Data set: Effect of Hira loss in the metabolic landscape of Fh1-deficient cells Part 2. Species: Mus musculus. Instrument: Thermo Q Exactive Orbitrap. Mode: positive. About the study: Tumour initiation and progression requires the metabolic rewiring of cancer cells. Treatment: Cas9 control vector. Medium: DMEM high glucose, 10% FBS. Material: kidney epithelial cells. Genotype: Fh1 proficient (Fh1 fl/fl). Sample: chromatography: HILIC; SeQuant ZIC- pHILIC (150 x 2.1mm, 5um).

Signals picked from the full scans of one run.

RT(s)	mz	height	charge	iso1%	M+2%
604	133.080	4.4e6	-	-	-
605	190.107	1.6e6	-	-	-
606	367.164	3.4e6	1	12	6
606	349.117	3.3e6	1	15	5
606	239.139	1.9e6	1	13	-
608	104.071	5.6e6	-	-	-
609	147.076	3.1e7	-	-	-
609	171.076	2.0e6	-	-	-
611	101.071	1.9e6	-	-	-
614	147.076	3.8e8	-	-	-
615	170.058	1.4e7	1	5	-
615	169.058	9.1e6	1	7	8
616	358.164	1.1e7	1	13	4
616	147.126	1.4e6	-	-	-
618	130.044	4.2e6	-	-	-
618	102.055	3.6e6	-	-	-
618	130.054	2.8e6	-	-	-
618	147.028	2.2e6	-	-	-
618	130.010	1.8e6	-	-	-
618	130.043	1.5e6	-	-	-
619	110.071	3.4e6	-	-	-
619	293.145	1.9e6	-	-	-
620	147.076	8.8e8	1	6	1
620	130.050	6.6e8	1	6	1
620	171.076	3.3e7	1	8	1
620	84.044	2.2e7	1	5	-
620	101.071	1.3e7	1	6	-
620	83.060	2.7e6	-	-	-
621	148.073	7.3e6	1	7	-
621	131.047	2.3e6	-	-	-
623	147.084	2.3e6	-	-	-
623	130.056	1.9e6	-	-	-
624	101.071	9.2e6	-	-	-
628	90.055	1.9e7	-	-	-
628	169.058	1.0e7	-	-	-
628	133.061	3.0e6	-	-	-
628	102.128	1.6e6	-	-	-
629	132.077	7.0e6	-	-	-
629	110.071	2.6e6	-	-	-
631	104.071	3.2e7	1	5	-
631	234.077	6.7e6	1	8	5
631	87.044	4.8e6	1	5	-
631	86.060	4.5e6	1	5	-
633	148.080	8.0e6	-	-	-
633	315.158	2.8e6	1	15	6
634	131.053	6.2e6	-	-	-
635	445.165	1.8e6	1	20	8
636	239.139	1.5e6	-	-	-
638	171.113	7.9e6	-	-	-
638	146.165	3.6e6	-	-	-
639	118.086	3.0e6	1	5	4
639	83.060	2.4e6	-	-	-
640	367.164	1.4e6	1	14	-
641	666.131	2.9e6	1	28	8
641	102.128	1.5e6	-	-	-
643	156.077	3.0e7	-	-	-
643	423.182	4.1e6	1	15	10
643	110.071	4.0e6	1	6	-
645	76.039	6.0e6	-	-	-
645	348.070	2.9e6	1	12	-
645	559.157	1.7e6	1	21	-
646	212.095	2.4e8	1	8	4
646	194.084	7.9e6	1	8	4
648	106.050	2.6e7	1	3	-
648	171.113	8.4e6	-	-	-
648	296.116	1.8e6	-	-	-
648	88.039	1.6e6	-	-	-
649	664.115	1.8e7	1	25	-
649	219.097	7.5e6	1	9	-
649	332.561	7.1e6	2	24	-
649	212.087	1.5e6	-	-	-
650	132.077	4.6e6	-	-	-
650	361.182	3.5e6	1	13	-
651	519.178	7.7e6	1	22	9
651	76.039	1.9e6	-	-	-
651	190.107	1.9e6	-	-	-
653	308.091	1.3e8	1	10	4
653	123.055	2.2e6	-	-	-
653	179.048	1.6e6	-	-	-
654	615.174	3.0e6	1	26	9
655	276.119	3.2e6	1	12	-
655	227.114	2.9e6	1	12	-
656	216.063	1.3e7	1	5	-
656	131.053	7.8e6	1	15	-
656	523.147	1.5e6	1	23	-
658	148.060	5.5e8	1	6	1
658	149.064	3.2e7	1	2	1
659	130.050	1.5e8	1	6	1
659	102.055	2.4e7	1	5	-
659	84.044	1.5e7	1	5	-
659	131.034	1.5e6	-	-	-
660	171.076	9.6e6	1	8	-
660	147.076	7.7e6	1	19	-
660	148.054	4.4e6	-	-	-
660	148.067	3.6e6	-	-	-
660	359.148	2.4e6	-	-	-
660	149.057	2.3e6	-	-	-
661	330.073	4.9e6	1	12	5
663	131.053	6.1e6	1	4	-
664	176.103	4.7e6	1	9	-
664	83.060	2.6e6	-	-	-
664	233.077	2.3e6	-	-	-
665	249.108	1.9e7	1	11	2
665	159.076	3.1e6	-	-	-
666	491.157	2.0e6	-	-	-
669	262.050	5.8e6	-	-	-
670	184.064	1.3e7	-	-	-
670	306.129	1.2e7	1	14	-
671	184.087	2.7e6	-	-	-
672	550.205	1.9e7	1	18	3
672	733.271	1.4e6	-	-	-
674	184.073	2.1e9	1	5	1
674	185.070	8.0e6	-	-	-
674	578.227	4.7e6	1	24	5
675	367.139	1.8e8	1	11	2
675	134.045	1.2e7	-	-	-
675	125.000	5.0e6	-	-	-
675	98.984	2.2e6	-	-	-
676	184.067	1.5e7	-	-	-
676	184.082	1.3e7	-	-	-
676	184.047	6.0e6	-	-	-
676	184.058	5.4e6	-	-	-
676	184.097	4.8e6	-	-	-
676	184.141	4.7e6	-	-	-
677	184.060	6.3e6	-	-	-
677	120.102	4.2e6	-	-	-
677	184.092	2.5e6	-	-	-
677	184.043	2.2e6	-	-	-
677	184.052	2.1e6	-	-	-
677	102.091	1.8e6	-	-	-
679	134.045	1.5e7	1	6	-
679	184.101	4.5e6	-	-	-
679	184.089	3.9e6	-	-	-
679	79.021	1.4e6	-	-	-
680	184.007	3.1e6	-	-	-
680	831.030	1.4e6	-	-	-
684	184.082	7.9e6	-	-	-
684	184.141	2.5e6	-	-	-
684	427.106	1.8e6	1	20	-
684	396.164	1.6e6	-	-	-
684	389.121	1.5e6	1	9	-
685	245.113	6.1e6	-	-	-
685	428.179	3.7e6	1	18	-
687	395.161	1.2e7	-	-	-
691	206.055	4.0e6	1	6	-
692	184.082	3.2e6	-	-	-
692	104.071	2.8e6	-	-	-
692	582.210	2.4e6	1	25	-
698	205.082	1.4e7	1	7	-
700	104.071	4.0e6	-	-	-
701	231.097	4.4e6	1	10	-
701	83.060	2.0e6	-	-	-
705	399.144	2.6e7	1	15	4
705	234.077	9.7e6	1	8	4
705	258.110	7.0e6	1	7	-
705	147.076	5.4e6	1	6	-
705	146.165	4.3e6	1	8	-
705	156.077	3.0e6	1	4	-
706	171.113	6.7e6	-	-	-
708	148.060	2.1e6	-	-	-
709	104.071	3.8e6	-	-	-
710	184.066	2.3e6	-	-	-
710	276.119	2.2e6	1	12	-
711	235.092	2.0e6	-	-	-
714	395.109	3.8e6	1	11	-
715	212.043	1.1e8	1	4	1
715	423.079	1.0e7	1	9	3
715	423.131	9.4e6	1	13	4
715	608.088	7.0e6	1	20	5
715	132.077	6.4e6	1	5	-
715	204.087	2.6e6	1	9	-
715	634.114	2.2e6	1	16	-
715	625.115	1.6e6	1	23	-
719	212.095	1.1e8	1	7	5
720	194.084	5.1e6	1	7	-
721	104.107	3.0e7	-	-	-
721	104.071	4.3e6	1	5	-
724	234.077	3.3e6	1	9	5
724	399.144	2.9e6	1	17	5
726	104.107	6.1e7	1	0	-
728	105.110	3.5e6	1	4	-
728	131.118	2.2e6	1	9	-
729	428.036	6.4e6	1	11	3
730	335.073	3.8e6	1	9	-
730	204.087	1.4e6	-	-	-
734	98.984	2.6e6	-	-	-
734	416.860	2.2e6	1	6	-
738	223.075	2.5e6	1	7	5
739	338.076	1.7e6	1	10	-
743	171.113	5.0e6	-	-	-
744	706.225	1.8e6	-	-	-
744	205.082	1.5e6	1	8	-
745	618.073	3.0e6	-	-	-
745	618.198	2.4e6	-	-	-
747	617.948	2.9e6	-	-	-
747	617.822	2.2e6	2	65	-
750	265.111	5.7e6	1	11	4
752	171.113	5.5e6	-	-	-
754	706.082	1.8e6	-	-	-
755	191.066	2.4e6	1	7	-
